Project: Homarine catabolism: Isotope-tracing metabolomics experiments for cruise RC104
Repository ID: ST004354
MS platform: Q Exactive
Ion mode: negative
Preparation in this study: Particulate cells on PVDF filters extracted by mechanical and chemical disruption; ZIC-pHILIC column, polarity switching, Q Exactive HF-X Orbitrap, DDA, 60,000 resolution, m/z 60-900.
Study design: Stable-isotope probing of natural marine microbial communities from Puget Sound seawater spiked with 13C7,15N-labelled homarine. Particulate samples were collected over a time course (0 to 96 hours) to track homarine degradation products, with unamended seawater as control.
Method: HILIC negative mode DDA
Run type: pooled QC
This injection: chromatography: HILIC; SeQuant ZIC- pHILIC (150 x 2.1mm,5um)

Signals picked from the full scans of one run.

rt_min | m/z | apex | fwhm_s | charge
10.68 | 166.8338 | 3.1e4 | 22 | -
10.68 | 96.9182 | 3.1e4 | 5 | -
10.68 | 108.0190 | 2.2e4 | 27 | -
10.68 | 96.9587 | 2.2e4 | 32 | -
10.68 | 111.0187 | 2.0e4 | 28 | -
10.68 | 170.8807 | 1.8e4 | 33 | -
10.68 | 111.0551 | 1.6e4 | 15 | -
10.68 | 172.0619 | 1.3e4 | 8 | -
10.70 | 138.0184 | 2.0e4 | 17 | -
10.70 | 196.0642 | 1.9e4 | 12 | -
10.70 | 172.0273 | 1.8e4 | 7 | -
10.70 | 61.0199 | 1.3e4 | 14 | -
10.72 | 63.9912 | 6.5e4 | 66 | -
10.72 | 102.0183 | 3.2e4 | 47 | -
10.72 | 95.9845 | 2.0e4 | 55 | -
10.72 | 96.7221 | 1.6e4 | 6 | -
10.72 | 173.0447 | 1.4e4 | 18 | -
10.72 | 179.0552 | 1.3e4 | 12 | -
10.74 | 171.8305 | 2.9e4 | 20 | -
10.74 | 95.0238 | 2.6e4 | 14 | -
10.74 | 273.1202 | 2.0e4 | 33 | -
10.74 | 174.8277 | 1.9e4 | 12 | -
10.74 | 161.8413 | 1.2e4 | 14 | -
10.76 | 91.0288 | 6.2e4 | 25 | -
10.76 | 107.0431 | 5.4e4 | 29 | -
10.76 | 150.0662 | 2.4e4 | 25 | -
10.76 | 175.0614 | 1.7e4 | 29 | -
10.78 | 211.2787 | 2.0e4 | 11 | -
10.78 | 197.9572 | 1.4e4 | 12 | -
10.78 | 239.1396 | 1.3e4 | 8 | -
10.80 | 116.0026 | 4.6e4 | 23 | -
10.83 | 61.0167 | 8.2e4 | 5 | -
10.83 | 110.9332 | 4.8e4 | 27 | -
10.83 | 213.8619 | 1.2e4 | 20 | -
10.84 | 129.0909 | 1.8e4 | 29 | -
10.84 | 132.0290 | 1.6e4 | 50 | -
10.86 | 62.9840 | 3.1e4 | 60 | -
10.86 | 173.0809 | 2.2e4 | 31 | -
10.86 | 61.0255 | 1.9e4 | 37 | -
10.86 | 204.8246 | 1.5e4 | 29 | -
10.86 | 254.9381 | 1.3e4 | 7 | -
10.88 | 61.0360 | 3.2e4 | 11 | -
10.88 | 160.0605 | 3.1e4 | 20 | -
10.88 | 398.9087 | 2.1e4 | 19 | -
10.88 | 230.9493 | 1.5e4 | 16 | -
10.88 | 99.0074 | 1.2e4 | 18 | -
10.88 | 304.9858 | 1.2e4 | 8 | -
10.90 | 148.8627 | 8.6e4 | 46 | -
10.90 | 61.0167 | 7.6e4 | 8 | -
10.90 | 96.9531 | 3.7e4 | 13 | -
10.90 | 130.9950 | 1.3e4 | 11 | -
10.90 | 61.0082 | 1.3e4 | 14 | -
10.92 | 131.0337 | 3.2e4 | 53 | -
10.92 | 137.9438 | 3.0e4 | 22 | -
10.92 | 217.9296 | 2.2e4 | 29 | -
10.92 | 228.9521 | 1.6e4 | 20 | -
10.94 | 167.0777 | 7.4e4 | 37 | -
10.94 | 100.9697 | 5.2e4 | 67 | -
10.94 | 130.8964 | 3.7e4 | 25 | -
10.94 | 157.0608 | 3.3e4 | 14 | -
10.94 | 96.9861 | 3.0e4 | 36 | -
10.94 | 118.0497 | 2.7e4 | 32 | -
10.94 | 96.7223 | 2.2e4 | 17 | -
10.94 | 211.2788 | 1.8e4 | 11 | -
10.94 | 130.9157 | 1.4e4 | 12 | -
10.96 | 188.8470 | 3.8e4 | 19 | -
10.96 | 135.8829 | 2.9e4 | 63 | -
10.96 | 157.0097 | 2.4e4 | 16 | -
10.96 | 340.9626 | 2.3e4 | 40 | -
10.96 | 345.1300 | 1.7e4 | 15 | -
10.96 | 400.9057 | 1.6e4 | 21 | -
10.98 | 166.8342 | 3.3e4 | 11 | -
10.98 | 61.0023 | 1.9e4 | 33 | -
10.98 | 138.8589 | 1.5e4 | 12 | -
10.98 | 130.8605 | 1.3e4 | 12 | -
11.00 | 99.9688 | 7.6e4 | 38 | -
11.00 | 112.9843 | 4.3e4 | 64 | -
11.00 | 61.9836 | 2.5e4 | 16 | -
11.00 | 190.8442 | 2.0e4 | 19 | -
11.00 | 238.7919 | 1.5e4 | 19 | -
11.02 | 116.9164 | 2.3e4 | 46 | -
11.02 | 282.7704 | 2.1e4 | 16 | -
11.02 | 288.1032 | 1.9e4 | 14 | -
11.02 | 160.8428 | 1.7e4 | 19 | -
11.04 | 168.8353 | 6.1e4 | 35 | -
11.04 | 171.8307 | 4.6e4 | 15 | -
11.04 | 61.0361 | 4.1e4 | 13 | -
11.04 | 236.1135 | 3.8e4 | 12 | -
11.04 | 61.1154 | 2.3e4 | 8 | -
11.04 | 166.0743 | 2.1e4 | 28 | -
11.04 | 199.0040 | 1.6e4 | 17 | -
11.06 | 212.8612 | 6.0e4 | 24 | -
11.06 | 149.0444 | 3.7e4 | 46 | -
11.06 | 96.9509 | 2.9e4 | 20 | -
11.06 | 97.2155 | 2.6e4 | 34 | -
11.06 | 61.9904 | 2.5e4 | 10 | -
11.06 | 96.7223 | 2.5e4 | 20 | -
11.06 | 186.8499 | 2.3e4 | 21 | -
11.06 | 159.0659 | 2.2e4 | 28 | -
11.06 | 250.8354 | 1.9e4 | 13 | -
